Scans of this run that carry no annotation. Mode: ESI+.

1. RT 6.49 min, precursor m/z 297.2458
| m/z | rel. int. |
|---|---|
| 279.2326 | 999 |
| 109.1017 | 492 |
| 280.2389 | 334 |
| 169.1251 | 322 |
| 97.0996 | 267 |
| 123.1210 | 221 |
| 133.1074 | 214 |
| 153.1329 | 195 |
| 219.0375 | 185 |
| 265.1327 | 185 |
| 243.2206 | 175 |
| 189.1118 | 168 |
| 240.1285 | 154 |
| 257.2495 | 151 |

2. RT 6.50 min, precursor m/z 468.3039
| m/z | rel. int. |
|---|---|
| 468.2981 | 999 |
| 385.1736 | 240 |
| 437.2048 | 237 |
| 466.2390 | 226 |
| 466.2820 | 185 |
| 465.3130 | 182 |
| 425.3023 | 180 |
| 384.7340 | 173 |
| 465.8137 | 160 |
| 89.0582 | 155 |
| 397.9542 | 153 |
| 429.2350 | 150 |
| 374.6823 | 148 |
| 125.0921 | 144 |

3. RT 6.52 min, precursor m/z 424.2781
| m/z | rel. int. |
|---|---|
| 424.2722 | 999 |
| 383.1845 | 156 |
| 324.3218 | 98 |
| 357.2334 | 88 |
| 385.1762 | 83 |
| 189.1309 | 69 |
| 155.1021 | 67 |
| 85.1008 | 62 |
| 269.1433 | 61 |
| 319.2072 | 60 |
| 337.6977 | 60 |
| 265.0840 | 59 |
| 297.2267 | 59 |
| 81.0719 | 58 |

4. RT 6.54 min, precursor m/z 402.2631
| m/z | rel. int. |
|---|---|
| 402.2575 | 999 |
| 191.1231 | 185 |
| 243.1757 | 173 |
| 359.2106 | 171 |
| 155.0970 | 131 |
| 245.1479 | 120 |
| 358.2702 | 120 |
| 220.1168 | 117 |
| 288.1599 | 112 |
| 392.1866 | 112 |
| 95.0882 | 110 |
| 191.0131 | 110 |
| 281.2560 | 110 |
| 282.2446 | 105 |

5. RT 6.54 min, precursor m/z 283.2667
| m/z | rel. int. |
|---|---|
| 135.1171 | 999 |
| 163.1459 | 804 |
| 227.1994 | 680 |
| 265.2518 | 670 |
| 165.1618 | 664 |
| 195.1696 | 610 |
| 139.1099 | 556 |
| 223.8470 | 464 |
| 209.1853 | 443 |
| 101.0954 | 410 |
| 137.1349 | 351 |
| 95.0513 | 340 |
| 167.1526 | 330 |
| 219.2260 | 330 |

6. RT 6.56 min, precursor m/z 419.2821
| m/z | rel. int. |
|---|---|
| 419.2796 | 999 |
| 417.2921 | 56 |
| 350.3549 | 46 |
| 339.1916 | 41 |
| 409.2166 | 40 |
| 417.2533 | 35 |
| 257.1793 | 34 |
| 417.2241 | 34 |
| 321.0625 | 34 |
| 361.1957 | 33 |
| 409.2851 | 33 |
| 135.1125 | 32 |
| 336.6708 | 31 |
| 229.1335 | 31 |

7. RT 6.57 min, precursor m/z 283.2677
| m/z | rel. int. |
|---|---|
| 265.2538 | 999 |
| 121.1015 | 713 |
| 177.1659 | 633 |
| 157.1186 | 566 |
| 247.2365 | 566 |
| 262.1371 | 473 |
| 97.9900 | 466 |
| 107.0868 | 453 |
| 191.1753 | 433 |
| 239.2257 | 426 |
| 259.1279 | 420 |
| 113.1342 | 413 |
| 125.0898 | 406 |
| 237.8978 | 386 |

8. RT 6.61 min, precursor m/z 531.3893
| m/z | rel. int. |
|---|---|
| 531.3845 | 999 |
| 529.3566 | 117 |
| 249.1471 | 52 |
| 397.7440 | 47 |
| 413.2724 | 47 |
| 172.1086 | 39 |
| 228.1344 | 37 |
| 233.1517 | 34 |
| 319.2289 | 34 |
| 387.2837 | 33 |
| 287.1880 | 32 |
| 199.1519 | 31 |
| 347.2292 | 31 |
| 528.3214 | 31 |

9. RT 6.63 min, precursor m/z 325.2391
| m/z | rel. int. |
|---|---|
| 323.2495 | 999 |
| 278.2631 | 974 |
| 105.0718 | 858 |
| 182.0305 | 832 |
| 193.1036 | 782 |
| 94.0758 | 769 |
| 184.2028 | 756 |
| 279.2367 | 717 |
| 302.1533 | 705 |
| 123.0790 | 666 |
| 187.2279 | 666 |
| 197.1904 | 666 |
| 99.0785 | 653 |
| 304.1180 | 653 |

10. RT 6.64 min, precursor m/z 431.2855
| m/z | rel. int. |
|---|---|
| 311.2907 | 999 |
| 429.3142 | 716 |
| 312.2970 | 347 |
| 339.2316 | 347 |
| 305.2400 | 329 |
| 102.0682 | 319 |
| 285.1440 | 306 |
| 212.1239 | 301 |
| 363.7454 | 297 |
| 421.2035 | 297 |
| 204.1310 | 292 |
| 429.2570 | 292 |
| 177.1128 | 288 |
| 190.7875 | 288 |

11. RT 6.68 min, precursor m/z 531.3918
| m/z | rel. int. |
|---|---|
| 531.3875 | 999 |
| 529.3467 | 64 |
| 137.0979 | 45 |
| 208.1288 | 30 |
| 243.2027 | 30 |
| 351.2501 | 27 |
| 345.7293 | 27 |
| 487.3233 | 26 |
| 187.1467 | 26 |
| 341.2478 | 26 |
| 345.2003 | 26 |
| 497.3226 | 26 |
| 461.0674 | 26 |
| 513.3634 | 26 |

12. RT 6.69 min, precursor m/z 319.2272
| m/z | rel. int. |
|---|---|
| 319.2239 | 999 |
| 317.2178 | 230 |
| 308.9760 | 212 |
| 307.1910 | 194 |
| 301.1585 | 186 |
| 272.1494 | 178 |
| 310.6750 | 173 |
| 223.0264 | 152 |
| 113.0582 | 149 |
| 137.1328 | 144 |
| 231.1173 | 144 |
| 295.6921 | 141 |
| 255.8887 | 131 |
| 221.0868 | 125 |

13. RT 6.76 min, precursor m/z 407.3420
| m/z | rel. int. |
|---|---|
| 325.2668 | 999 |
| 407.3365 | 580 |
| 405.2618 | 506 |
| 239.1501 | 393 |
| 128.0769 | 336 |
| 175.1243 | 319 |
| 155.1021 | 305 |
| 284.1707 | 297 |
| 107.0705 | 288 |
| 180.0626 | 288 |
| 285.0370 | 284 |
| 310.6643 | 284 |
| 337.2228 | 284 |
| 90.9805 | 275 |

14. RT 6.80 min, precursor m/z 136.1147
| m/z | rel. int. |
|---|---|
| 136.1133 | 999 |
| 134.0964 | 69 |
| 95.0842 | 68 |
| 134.1194 | 33 |

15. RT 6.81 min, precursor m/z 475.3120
| m/z | rel. int. |
|---|---|
| 475.3050 | 999 |
| 473.3430 | 165 |
| 473.2439 | 58 |
| 189.1174 | 35 |
| 472.2983 | 35 |
| 468.2828 | 32 |
| 247.1741 | 31 |
| 296.1849 | 31 |
| 339.2358 | 30 |
| 166.0896 | 30 |
| 221.1454 | 29 |
| 373.2202 | 29 |
| 271.2700 | 29 |
| 212.1040 | 29 |

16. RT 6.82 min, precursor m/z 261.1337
| m/z | rel. int. |
|---|---|
| 261.1333 | 999 |
| 243.1078 | 119 |
| 203.1430 | 117 |
| 177.1369 | 114 |
| 236.1118 | 114 |
| 229.1245 | 110 |
| 239.1582 | 103 |
| 221.0363 | 96 |

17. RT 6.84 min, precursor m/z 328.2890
| m/z | rel. int. |
|---|---|
| 282.2797 | 999 |
| 283.2804 | 355 |
| 247.2388 | 244 |
| 265.2580 | 236 |
| 95.0853 | 182 |
| 219.2120 | 129 |
| 326.2232 | 104 |
| 100.0733 | 102 |
| 125.1410 | 102 |
| 135.1227 | 98 |
| 289.1557 | 98 |
| 181.1671 | 94 |
| 214.8633 | 94 |
| 253.1957 | 94 |

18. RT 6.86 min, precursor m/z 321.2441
| m/z | rel. int. |
|---|---|
| 321.2413 | 999 |
| 282.1507 | 130 |
| 298.1844 | 123 |
| 306.2873 | 116 |
| 300.1499 | 110 |
| 252.9041 | 105 |
| 139.0783 | 103 |
| 157.1009 | 101 |
| 173.1254 | 101 |
| 179.1393 | 101 |
| 221.0861 | 97 |
| 223.1713 | 97 |
| 303.1537 | 97 |
| 239.1176 | 94 |

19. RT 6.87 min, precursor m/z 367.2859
| m/z | rel. int. |
|---|---|
| 367.2828 | 999 |
| 121.1000 | 104 |
| 155.0918 | 90 |
| 149.9209 | 89 |
| 321.2725 | 86 |
| 343.2111 | 82 |
| 131.0729 | 80 |
| 221.1601 | 80 |
| 157.1209 | 73 |
| 98.9754 | 72 |
| 348.1896 | 72 |
| 333.2724 | 69 |
| 365.1427 | 69 |
| 323.3018 | 68 |

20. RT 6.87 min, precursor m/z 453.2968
| m/z | rel. int. |
|---|---|
| 414.0452 | 999 |
| 210.0650 | 963 |
| 437.3622 | 797 |
| 225.0931 | 785 |
| 195.0943 | 773 |
| 437.2541 | 773 |
| 442.2287 | 773 |
| 240.1497 | 761 |
| 247.1735 | 761 |
| 432.7587 | 749 |
| 189.1142 | 737 |
| 193.1256 | 737 |
| 299.6777 | 737 |
| 372.3010 | 725 |

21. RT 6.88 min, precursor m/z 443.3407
| m/z | rel. int. |
|---|---|
| 443.3345 | 999 |
| 389.1699 | 47 |
| 333.1149 | 32 |
| 316.1056 | 22 |
| 259.0347 | 22 |
| 179.0686 | 21 |
| 409.2656 | 21 |
| 343.1606 | 20 |
| 315.0953 | 18 |
| 111.1154 | 17 |
| 441.2703 | 16 |
| 217.1449 | 16 |
| 371.2349 | 15 |
| 287.1016 | 14 |

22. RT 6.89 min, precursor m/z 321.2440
| m/z | rel. int. |
|---|---|
| 319.2252 | 999 |
| 167.1089 | 605 |
| 145.1255 | 570 |
| 152.1224 | 517 |
| 163.1145 | 491 |
| 279.1239 | 473 |
| 303.1334 | 473 |
| 107.0519 | 456 |
| 216.1050 | 438 |
| 245.2316 | 421 |
| 151.1078 | 359 |
| 261.1972 | 351 |
| 276.8543 | 272 |
| 315.2198 | 272 |

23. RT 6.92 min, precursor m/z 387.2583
| m/z | rel. int. |
|---|---|
| 233.0758 | 999 |
| 243.1916 | 968 |
| 155.1071 | 876 |
| 245.0760 | 861 |
| 98.9796 | 845 |
| 385.2773 | 845 |
| 231.1747 | 830 |
| 358.1841 | 815 |
| 107.0911 | 768 |
| 246.1365 | 768 |
| 385.3078 | 692 |
| 339.3496 | 645 |
| 189.1257 | 630 |
| 264.0388 | 615 |

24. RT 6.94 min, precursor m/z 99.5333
| m/z | rel. int. |
|---|---|
| 90.5244 | 999 |
| 97.0093 | 508 |
| 88.0300 | 467 |
| 87.0079 | 295 |

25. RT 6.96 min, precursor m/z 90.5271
| m/z | rel. int. |
|---|---|
| 79.0182 | 999 |
| 90.5254 | 491 |
| 88.0267 | 322 |
| 80.5460 | 237 |

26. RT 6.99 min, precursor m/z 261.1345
| m/z | rel. int. |
|---|---|
| 261.1319 | 999 |
| 251.1450 | 180 |
| 95.0864 | 153 |
| 248.1483 | 153 |
| 166.0842 | 115 |
| 203.1403 | 110 |
| 177.1609 | 105 |
| 221.1489 | 105 |
| 245.2257 | 95 |
| 222.1860 | 90 |

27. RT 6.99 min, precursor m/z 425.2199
| m/z | rel. int. |
|---|---|
| 425.2173 | 999 |
| 423.2234 | 343 |
| 423.3664 | 310 |
| 416.2482 | 268 |
| 227.0597 | 246 |
| 145.0849 | 242 |
| 173.1364 | 231 |
| 383.2137 | 227 |
| 185.1617 | 220 |
| 207.0678 | 216 |
| 251.1797 | 216 |
| 125.0655 | 212 |
| 135.1219 | 212 |
| 398.2803 | 212 |

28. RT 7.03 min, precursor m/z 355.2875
| m/z | rel. int. |
|---|---|
| 263.2398 | 999 |
| 331.2997 | 791 |
| 337.2739 | 630 |
| 149.1316 | 536 |
| 291.1646 | 476 |
| 347.2032 | 449 |
| 217.0775 | 429 |
| 177.1634 | 422 |
| 237.8918 | 422 |
| 245.2302 | 422 |
| 97.0977 | 409 |
| 353.0984 | 402 |
| 165.1262 | 395 |
| 344.2097 | 395 |

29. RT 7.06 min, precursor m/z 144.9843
| m/z | rel. int. |
|---|---|
| 144.9814 | 999 |
| 121.9665 | 587 |
| 103.9560 | 445 |
| 122.0184 | 415 |
| 104.9619 | 243 |
| 125.9886 | 153 |
| 131.9601 | 150 |
| 123.9661 | 123 |
| 140.0355 | 82 |

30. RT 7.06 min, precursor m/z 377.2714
| m/z | rel. int. |
|---|---|
| 377.2684 | 999 |
| 208.1746 | 313 |
| 135.1149 | 245 |
| 233.0818 | 238 |
| 344.7158 | 226 |
| 367.2578 | 219 |
| 243.1419 | 196 |
| 265.1037 | 192 |
| 375.2411 | 181 |
| 205.0565 | 173 |
| 295.2654 | 173 |
| 338.2468 | 173 |
| 271.2765 | 155 |
| 356.6977 | 155 |

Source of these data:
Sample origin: Homo sapiens
Mass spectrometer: maXis
Study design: Molecular traces left on hands and phones were sampled from volunteers, repeated 4 months after a first collection. The study asks how stable personal skin and lifestyle chemistry is on hands and phones over time.
Extract: ethanol-water (1:1)
Method: maXis Impact, ESI positive
Time: 4 months after first collection (Time2)
Material: phone surface swab
Study: Trace detection 10 volunteers 4 months later Time2
